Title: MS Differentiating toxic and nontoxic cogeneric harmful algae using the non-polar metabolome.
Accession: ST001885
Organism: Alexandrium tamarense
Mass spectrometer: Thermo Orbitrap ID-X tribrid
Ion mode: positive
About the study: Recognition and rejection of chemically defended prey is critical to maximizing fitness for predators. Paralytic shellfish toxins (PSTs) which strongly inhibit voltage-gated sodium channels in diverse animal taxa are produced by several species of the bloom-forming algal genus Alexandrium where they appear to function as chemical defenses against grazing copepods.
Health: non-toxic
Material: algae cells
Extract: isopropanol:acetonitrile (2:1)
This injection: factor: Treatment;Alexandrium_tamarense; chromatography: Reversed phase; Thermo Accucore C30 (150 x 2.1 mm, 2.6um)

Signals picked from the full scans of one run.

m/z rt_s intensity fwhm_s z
774.515 128 1.4e6 3 1
531.274 128 1.2e6 3 1
364.306 128 9.4e5 3 -
696.468 128 9.0e5 4 1
652.442 128 7.4e5 5 1
385.293 128 6.4e5 3 -
632.395 128 6.3e5 3 -
698.484 128 6.1e5 3 1
854.541 128 5.1e5 3 1
407.337 128 3.6e5 3 -
900.583 128 3.6e5 4 1
596.416 129 2.6e6 3 1
380.337 129 2.1e6 3 -
870.572 129 2.0e6 4 1
618.379 129 1.4e6 3 1
474.778 129 1.1e6 3 2
473.779 129 1.1e6 3 2
548.301 129 1.0e6 3 1
696.447 129 1.0e6 4 1
932.588 129 9.1e5 11 -
576.332 129 8.8e5 3 1
818.505 129 8.7e5 3 -
523.795 129 7.8e5 3 2
524.794 129 7.2e5 3 2
408.368 129 6.2e5 3 -
675.149 129 3.8e5 2 -
327.232 129 3.4e5 2 -
319.284 129 1.3e6 3 1
544.385 129 1.0e6 3 1
866.529 129 8.3e5 4 1
336.311 129 7.9e5 3 -
634.453 129 7.9e5 7 1
420.311 129 7.7e5 3 -
590.351 129 7.2e5 4 1
852.478 129 6.7e5 3 -
678.458 129 5.8e5 3 -
364.342 129 5.3e5 2 -
960.532 129 5.1e5 3 1
878.641 129 3.8e5 4 -
788.610 129 3.3e5 3 -
660.429 129 3.3e5 4 -
530.803 130 3.0e6 3 2
481.786 130 2.7e6 3 2
480.787 130 2.4e6 4 2
732.484 130 2.4e6 3 1
755.521 130 1.3e6 3 1
692.473 130 7.3e5 4 1
1283.701 130 7.1e5 3 1
630.379 130 7.1e5 3 -
834.615 130 5.7e5 3 1
978.542 130 5.6e5 6 1
704.452 130 3.3e5 3 -
374.378 130 3.2e5 3 -
531.802 130 2.7e6 3 2
1278.745 130 1.5e6 3 1
312.363 130 1.2e6 3 1
790.589 130 8.5e5 3 1
352.321 130 7.6e5 7 1
859.449 130 7.3e5 3 1
628.442 130 7.3e5 4 1
882.525 130 7.0e5 3 -
675.400 130 6.7e5 4 -
778.489 130 6.5e5 4 1
1220.767 130 6.1e5 3 1
933.592 130 5.9e5 9 -
1242.749 130 5.2e5 3 1
758.520 130 4.8e5 7 1
880.509 130 4.8e5 4 1
173.448 130 4.4e5 12 -
659.287 130 4.1e5 2 -
656.473 130 3.5e5 4 -
708.468 130 3.3e5 9 1
857.492 130 3.3e5 3 -
738.426 131 3.0e6 3 1
637.305 131 2.1e6 3 1
818.505 131 1.1e6 3 1
792.505 131 9.4e5 4 1
746.563 131 9.0e5 3 1
823.461 131 6.6e5 6 -
706.489 131 5.9e5 3 1
806.520 131 4.3e5 3 1
510.364 131 3.2e5 3 -
818.542 132 2.8e6 9 1
656.452 132 2.7e6 3 1
642.458 132 2.5e6 4 1
388.394 132 1.5e6 3 -
702.536 132 1.3e6 3 1
546.400 132 1.0e6 4 1
650.225 132 7.4e5 3 1
644.437 132 6.3e5 3 1
420.332 132 4.5e5 3 -
968.573 132 4.0e5 4 1
868.542 132 3.8e5 5 1
852.547 132 3.3e5 6 -
598.453 132 3.2e5 2 -
826.545 132 3.2e5 5 2
669.256 132 2.4e6 4 1
918.573 132 2.2e6 8 1
658.510 132 1.7e6 3 1
878.563 132 1.3e6 7 1
